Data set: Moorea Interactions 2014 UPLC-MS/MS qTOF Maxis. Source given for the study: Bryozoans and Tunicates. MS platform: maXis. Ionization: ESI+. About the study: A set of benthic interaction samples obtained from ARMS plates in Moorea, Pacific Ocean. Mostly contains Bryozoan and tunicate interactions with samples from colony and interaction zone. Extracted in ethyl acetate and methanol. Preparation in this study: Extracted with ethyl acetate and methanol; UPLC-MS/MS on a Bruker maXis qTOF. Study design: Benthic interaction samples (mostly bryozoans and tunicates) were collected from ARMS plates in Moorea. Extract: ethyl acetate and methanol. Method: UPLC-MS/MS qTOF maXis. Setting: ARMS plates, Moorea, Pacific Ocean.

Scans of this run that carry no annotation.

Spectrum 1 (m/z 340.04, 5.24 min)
strong (>30%): 340.04
medium (5-30%): 68.73 138.98 165.38 170.84 176.79 177.03 180.84 180.89 190.93 203.89 212.82 231.78 234.74 240.06 253.75 254.88 255.19 259.71 260.70 297.68 314.68

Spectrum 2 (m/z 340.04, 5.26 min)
strong (>30%): 340.03
medium (5-30%): 130.90 144.44 159.92 161.84 163.86 178.94 181.10 190.94 202.92 203.26 212.77 228.85 234.05 240.05 259.70 261.73 268.23 273.65 278.95 296.71 298.87

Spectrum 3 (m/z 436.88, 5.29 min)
strong (>30%): 436.88
medium (5-30%): 76.73 158.96 160.93 164.97 213.82 225.81 228.92 270.75 282.19 284.65 302.91 320.73 331.64 335.86 337.86 338.66 338.82 348.60 379.59 391.02 437.01

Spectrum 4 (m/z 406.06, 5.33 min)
strong (>30%): 114.01 176.00 206.43 256.08 300.07 301.08 406.06
medium (5-30%): 62.55 145.06 190.90 210.13 244.97 257.55 272.69 307.31 307.66 311.17 322.98 326.65 337.29 344.06 394.83

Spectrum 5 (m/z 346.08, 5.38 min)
strong (>30%): 284.09 346.08
medium (5-30%): 53.01 56.40 102.02 126.94 132.01 146.01 148.87 166.43 199.81 209.27 222.78 240.10 245.39 253.45 259.72 285.09 295.19 303.66 328.09 329.09

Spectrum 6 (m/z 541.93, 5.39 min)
strong (>30%): 183.94
medium (5-30%): 45.89 120.19 162.86 164.80 184.94 184.96 219.94 292.28 305.72 338.10 339.23 348.87 356.33 374.05 410.55 445.70 447.02 453.66 500.14 538.03 539.89

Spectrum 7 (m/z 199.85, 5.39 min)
strong (>30%): 138.86 140.86 174.85 176.85
medium (5-30%): 97.92 106.91 114.02 129.99 134.01 139.85 142.55 144.68 145.01 156.85 156.89 157.85 158.86 158.96 160.86 164.97 175.84 194.86

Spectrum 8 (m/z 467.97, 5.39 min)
strong (>30%): 183.94
medium (5-30%): 90.99 104.03 107.97 124.91 140.95 146.97 166.04 184.94 186.98 192.46 206.98 209.91 304.10 306.64 312.97 315.64 336.62 354.62 410.83 449.96 460.00

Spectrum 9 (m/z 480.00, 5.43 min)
strong (>30%): 53.55 101.99 105.80 106.76 109.02 121.03 122.11 131.00 175.02 180.93 203.94 226.64 252.97 282.07 283.09 300.07 318.07 346.74 360.05 382.69 424.54 480.02

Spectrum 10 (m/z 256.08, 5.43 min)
strong (>30%): 77.09 169.89 216.77 256.08
medium (5-30%): 78.38 85.01 107.01 110.89 116.93 124.88 129.81 130.90 184.91 194.77 198.77 200.76 204.88 217.77 222.77 235.78 236.77 237.79

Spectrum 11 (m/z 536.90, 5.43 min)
strong (>30%): 69.22 123.03 146.88 148.99 175.02 215.02 245.88 330.60 336.88 361.60 393.29 393.55 396.96 404.53 421.00 422.00 433.63 439.00 440.00 462.65 475.00 519.36

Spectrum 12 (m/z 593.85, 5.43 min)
strong (>30%): 174.00 225.95 233.01 272.78 330.81 335.35 368.04 396.48 418.54 428.84 448.51 464.90 500.89 514.93 534.84 552.85 570.84 571.85 572.86 573.85 588.83 590.86

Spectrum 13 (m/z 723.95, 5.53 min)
strong (>30%): 436.88
medium (5-30%): 99.98 107.89 183.94 275.05 305.95 309.90 310.95 395.63 398.90 410.55 437.88 438.88 463.86 545.87 556.32 582.39 594.28 594.31 596.47 625.86 680.73

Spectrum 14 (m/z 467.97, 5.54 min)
strong (>30%): 162.91 183.94 184.94
medium (5-30%): 72.63 103.32 115.23 116.90 136.94 197.97 202.96 226.85 264.69 296.74 309.03 320.87 325.04 354.08 360.11 365.60 368.62 381.91 443.65

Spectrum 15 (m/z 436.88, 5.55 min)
strong (>30%): 436.88
medium (5-30%): 180.94 227.27 232.95 234.96 250.76 282.65 299.05 300.97 302.91 303.90 328.09 386.61 390.03
weak (<5%): 149.02 238.30 278.41 326.56 337.09 342.59 404.87 434.08

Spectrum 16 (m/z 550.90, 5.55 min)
strong (>30%): 88.80 121.58 162.83 271.01 435.01 436.87 453.00 455.01
medium (5-30%): 103.45 128.96 135.02 148.91 201.02 214.87 220.79 395.04 408.50 437.88 471.03 472.00 480.01 491.94

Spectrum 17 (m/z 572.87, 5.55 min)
strong (>30%): 409.50 572.87
medium (5-30%): 99.98 123.03 132.62 181.84 183.94 201.21 239.00 283.06 288.95 294.01 311.02 330.11 336.66 353.04 434.04 470.02 475.06 489.95 503.93 570.93

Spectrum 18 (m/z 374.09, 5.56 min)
strong (>30%): 312.10 313.10 374.10
medium (5-30%): 75.69 95.02 146.02 174.88 181.94 193.84 198.74 208.98 216.93 263.69 265.41 286.14 295.69 304.67 308.79 319.63 329.64 347.51 349.97

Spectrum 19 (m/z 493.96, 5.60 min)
strong (>30%): 183.94
medium (5-30%): 67.03 141.02 163.01 184.94 185.01 185.67 189.87 192.49 199.01 211.05 255.03 282.08 284.63 299.01 313.05 332.61 378.93 389.70 413.94 436.88 475.95

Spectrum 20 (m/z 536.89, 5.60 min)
strong (>30%): 122.96 134.61 146.87 153.91 170.99 190.93 236.37 289.36 291.61 312.97 320.89 325.92 329.88 336.87 360.76 390.88 400.93 408.54 436.91 439.00 454.89 511.80

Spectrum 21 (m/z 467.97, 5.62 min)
strong (>30%): 183.94
medium (5-30%): 62.16 66.35 90.42 111.98 124.91 135.02 140.95 158.82 256.14 257.92 286.99 294.70 297.67 297.89 355.98 388.53 389.53 407.25 422.02 429.54 430.54

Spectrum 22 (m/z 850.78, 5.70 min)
strong (>30%): 436.88
medium (5-30%): 104.03 183.94 312.98 330.10 365.21 370.66 394.61 396.00 436.15 437.88 437.93 438.88 438.94 440.88 474.93 486.25 489.43 555.79 622.11 721.48 814.47

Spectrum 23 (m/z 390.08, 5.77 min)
strong (>30%): 284.09 328.08 329.08 390.07
medium (5-30%): 146.01 148.91 159.55 160.98 176.21 177.92 183.94 190.44 204.98 213.81 263.72 280.67 299.10 306.95 315.15 330.08 354.62 371.39

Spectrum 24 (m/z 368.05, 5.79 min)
strong (>30%): 368.04
medium (5-30%): 123.42 126.95 128.07 130.95 144.00 150.45 160.98 194.95 225.98 228.73 254.03 255.91 262.00 268.07 280.93 284.74 290.67 292.93 319.14 340.92 367.94

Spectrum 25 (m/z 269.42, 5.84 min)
strong (>30%): 136.83 154.83 166.81 172.82 200.93
medium (5-30%): 53.81 58.13 89.26 94.02 98.31 107.01 138.83 150.97 151.46 158.82 159.09 195.90 222.89 224.73 239.93 242.74 254.27

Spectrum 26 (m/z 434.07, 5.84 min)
strong (>30%): 48.86 117.35 146.01 157.92 175.02 254.42 284.08 291.18 302.91 322.01 328.08 352.62 368.64 372.08 416.97 434.07
medium (5-30%): 104.83 132.01 208.35 241.75 248.81 430.95

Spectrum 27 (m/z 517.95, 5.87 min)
strong (>30%): 183.94
medium (5-30%): 46.51 62.86 92.33 104.03 120.71 124.91 163.89 184.94 232.98 287.40 309.74 337.04 365.32 396.66 397.81 398.98 420.92 431.95 438.93 456.90 517.92

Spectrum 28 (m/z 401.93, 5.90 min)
strong (>30%): 49.05 69.72 161.84 288.41 338.10 400.09
medium (5-30%): 119.00 151.97 158.95 187.05 206.88 209.82 221.42 228.06 285.27 316.92 318.64 327.66 339.10 340.94 344.87 382.07

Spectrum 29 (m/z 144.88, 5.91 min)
strong (>30%): 72.80 95.91 96.17 103.38 103.88 103.93 106.89 114.99 121.93 123.87 124.85 131.87 132.87 133.87 133.89
medium (5-30%): 78.00 89.55

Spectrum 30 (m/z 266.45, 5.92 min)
strong (>30%): 47.17 56.85 112.91 118.83 119.00 119.96 124.45 134.99 136.83 153.94 159.93 168.93 180.82 183.94 185.78 198.97 208.94 223.86 228.82 229.93 238.28 266.09

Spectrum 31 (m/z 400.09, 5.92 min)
strong (>30%): 208.35 214.76 336.08 338.10 338.97 400.09
medium (5-30%): 95.02 104.03 137.03 151.01 173.01 180.89 195.06 199.87 254.68 270.78 290.93 310.85 334.91 336.92 339.09 382.09

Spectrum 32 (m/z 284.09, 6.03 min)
strong (>30%): 60.52 95.54 104.03 113.24 118.93 132.16 136.83 148.85 154.83 177.04 185.99 193.80 215.94 226.97 228.81 228.96 229.81 234.79 240.72 247.67 261.22 284.09

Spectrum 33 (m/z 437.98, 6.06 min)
strong (>30%): 266.09 267.10
medium (5-30%): 148.42 170.95 181.93 187.94 196.82 208.91 220.96 245.80 260.28 268.10 284.09 284.67 285.09 296.88 302.89 322.90 322.93 335.90 345.57 420.02

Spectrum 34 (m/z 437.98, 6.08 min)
strong (>30%): 266.09 266.13 437.89
medium (5-30%): 77.59 141.92 149.04 154.90 163.96 174.95 200.31 223.80 246.46 251.25 257.92 267.10 273.67 286.09 296.91 334.91 344.79 365.00 437.87

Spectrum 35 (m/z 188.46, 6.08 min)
strong (>30%): 63.25 82.17 126.96 129.93 129.96 134.88 137.97 138.47 140.85 145.34 146.97 146.98 148.96 150.00 153.86 156.06 156.97 158.47 159.25 164.97 176.96 181.86

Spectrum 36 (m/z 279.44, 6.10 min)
strong (>30%): 58.02 79.27 120.43 130.71 136.83 138.43 147.43 148.43 148.92 157.42 166.42 166.86 172.82 180.90 183.94 192.82 223.97 239.93 241.84 249.93
medium (5-30%): 72.06 174.82

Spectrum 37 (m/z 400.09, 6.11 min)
strong (>30%): 334.91 336.08 338.10 340.94 381.24 382.10 398.07 400.09
medium (5-30%): 87.14 121.02 129.53 144.00 187.94 223.94 235.31 250.78 316.92 335.91 336.12 339.10 367.82 383.09

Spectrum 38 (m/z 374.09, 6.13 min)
strong (>30%): 312.10
medium (5-30%): 147.02 190.47 261.93 262.99 268.11 312.03 313.10 356.10 374.09
weak (<5%): 96.01 102.02 119.01 158.97 170.87 183.94 185.82 192.82 334.70 338.63 367.93 374.04

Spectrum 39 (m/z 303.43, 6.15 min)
strong (>30%): 95.02 126.75 138.43 157.42 166.42 180.90 183.94 239.93 246.81 264.92
medium (5-30%): 86.89 112.44 124.91 129.43 138.23 152.55 156.92 163.84 186.90 266.34 283.93 300.11

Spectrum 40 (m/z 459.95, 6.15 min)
strong (>30%): 176.87 416.94
medium (5-30%): 106.09 111.99 115.98 128.89 157.97 172.98 200.92 203.86 213.82 260.96 292.17 340.93 354.96 364.64 380.04 398.03 398.95 418.95 457.06 458.07

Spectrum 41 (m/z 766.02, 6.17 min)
strong (>30%): 183.94
medium (5-30%): 45.76 50.30 51.84 104.03 106.91 111.97 144.57 145.85 148.49 184.94 207.85 267.99 282.07 294.90 310.81 436.87 502.97 507.99 527.88 578.14 766.06

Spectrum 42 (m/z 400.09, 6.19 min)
strong (>30%): 338.10 339.10 400.09
medium (5-30%): 86.00 95.02 102.02 104.03 109.99 150.00 182.96 187.93 191.98 200.86 250.77 252.08 284.71 311.17 312.10 340.93 346.84 391.73 398.07

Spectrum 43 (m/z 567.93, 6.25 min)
strong (>30%): 104.03 183.94 293.97
medium (5-30%): 98.28 105.04 124.91 146.87 149.27 166.98 175.81 185.94 228.80 245.90 258.71 292.96 332.62 380.92 458.00 465.19 510.74 522.85 549.93

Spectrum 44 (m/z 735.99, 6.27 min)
strong (>30%): 95.01 154.89 158.99 183.94 184.95 359.00 359.99 368.05 378.00 612.15 618.31 625.33
medium (5-30%): 63.92 96.99 126.95 175.00 178.92 185.00 203.00 339.90 438.98 464.86

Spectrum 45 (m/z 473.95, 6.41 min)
strong (>30%): 176.86 235.98 351.03 368.87 412.94 413.94 430.94 431.94 432.95
medium (5-30%): 76.75 104.03 120.88 177.00 182.83 236.01 283.80 284.96 300.09 338.97 353.04 386.87 474.02

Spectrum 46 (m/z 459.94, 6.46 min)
strong (>30%): 176.86 416.93
medium (5-30%): 120.88 136.83 145.89 173.86 174.82 177.86 194.70 194.86 210.01 229.97 266.09 285.99 337.02 338.02 342.01 363.69 417.93 418.94 432.89 450.89

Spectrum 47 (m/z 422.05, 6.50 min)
strong (>30%): 422.05
medium (5-30%): 123.03 125.72 150.42 156.91 158.64 161.99 174.00 183.95 186.89 235.31 260.46 265.83 270.08 280.71 282.03 283.51 306.97 308.91 320.64 338.98 342.96

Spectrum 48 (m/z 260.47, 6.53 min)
strong (>30%): 65.95 81.11 104.03 120.43 120.55 129.43 138.43 138.93 147.93 148.42 154.83 157.42 166.92 167.99 179.88 180.83 183.94 202.78 210.82 234.76 236.77 257.86

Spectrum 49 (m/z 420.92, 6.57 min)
strong (>30%): 85.78 92.98 101.04 105.63 114.57 138.43 146.87 156.94 162.89 176.90 202.89 220.89 227.05 246.31 318.00 320.91 321.27 340.99 342.94 364.58 372.97 420.93

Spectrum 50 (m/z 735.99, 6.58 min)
strong (>30%): 134.95 183.94 359.00 360.00 379.00
medium (5-30%): 116.99 119.00 122.01 140.96 148.02 163.60 176.02 310.64 378.00 378.03 379.93 420.92 422.93 531.94 579.08 580.37 595.07

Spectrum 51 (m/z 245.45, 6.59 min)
strong (>30%): 118.84 124.87 133.92 136.83 162.82 168.93 169.96 205.81 220.99
medium (5-30%): 118.93 121.00 134.85 134.95 156.87 176.84 182.93 186.94 192.83 212.14 218.87 239.76
weak (<5%): 215.50

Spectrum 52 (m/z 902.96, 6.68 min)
strong (>30%): 451.98 452.98
medium (5-30%): 175.88 203.34 209.96 271.93 274.44 298.10 433.98 449.92 451.93 452.03 453.98 455.00 477.93 497.94 519.90 630.02 690.08 750.77 800.47 829.20

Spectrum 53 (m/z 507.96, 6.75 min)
strong (>30%): 183.94 353.04 354.05 439.23 506.03
medium (5-30%): 104.03 107.29 116.99 129.24 147.01 156.99 182.03 194.96 201.92 292.96 339.05 352.61 366.05 367.06 377.56 468.96 504.97

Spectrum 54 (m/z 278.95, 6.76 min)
strong (>30%): 148.91
medium (5-30%): 56.52 72.43 86.75 90.80 102.98 104.04 121.01 121.33 135.77 138.86 147.97 149.96 150.97 152.84 166.85 171.84 177.21 219.02 220.92 231.94 235.77

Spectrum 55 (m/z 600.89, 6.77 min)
strong (>30%): 341.05
medium (5-30%): 56.12 126.15 149.98 162.83 184.99 232.99 241.04 247.62 248.96 249.97 250.88 293.96 300.92 342.06 350.43 392.34 429.00 477.91 535.82 540.89 556.87

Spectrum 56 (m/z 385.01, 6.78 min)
strong (>30%): 98.48 113.97 115.99 120.43 122.98 130.90 140.97 178.86 201.86 202.97 211.98 262.93 284.73 292.98 297.85 302.18 310.67 312.98 324.13 340.92 385.01
medium (5-30%): 215.93

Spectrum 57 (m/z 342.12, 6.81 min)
strong (>30%): 174.06 342.12
medium (5-30%): 52.56 87.55 109.10 124.97 154.06 156.06 156.99 167.60 175.06 184.07 202.07 203.06 204.78 212.35 214.09 228.09 230.08 294.67 308.11 342.16

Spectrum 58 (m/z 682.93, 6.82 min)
strong (>30%): 183.94 387.96 682.93
medium (5-30%): 91.33 104.03 156.94 164.96 184.94 202.96 220.99 329.97 341.72 346.10 389.94 396.06 401.99 412.96 456.99 471.27 594.78 618.64 663.91

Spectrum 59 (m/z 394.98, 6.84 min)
strong (>30%): 115.00 133.01 158.44 163.03 164.97 168.98 198.96 219.85 229.88 241.95 243.50 266.98 267.46 295.12 302.96 342.94 352.74 374.00 377.64 389.31 394.90 394.99

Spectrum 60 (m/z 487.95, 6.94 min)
strong (>30%): 120.88 176.86 192.84 206.92 266.95 274.08 275.48 281.96 289.48 290.97 310.97 318.43 326.13 342.93 350.67 364.89 396.61 411.28 444.94 445.96 487.94 488.01

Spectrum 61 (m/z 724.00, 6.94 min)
strong (>30%): 183.94 583.08
medium (5-30%): 96.57 139.62 141.06 158.99 161.95 181.92 267.09 290.03 356.01 358.99 362.01 367.06 371.02 392.03 447.70 494.36 544.08 584.08 678.36 721.95

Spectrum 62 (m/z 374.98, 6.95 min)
strong (>30%): 94.00 105.00 122.00 136.01 183.94 264.07 314.96 316.00 326.10
medium (5-30%): 76.41 102.97 124.91 129.38 182.57 189.02 264.92 290.41 300.12 307.67 324.93 327.10 333.97

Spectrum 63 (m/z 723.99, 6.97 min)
strong (>30%): 69.66 104.03 155.06 158.84 183.94 192.94 273.07 292.96 310.69 361.01 387.88 440.94 450.00 583.08 584.08
medium (5-30%): 83.58 129.48 130.99 185.94 293.97 342.89 543.04
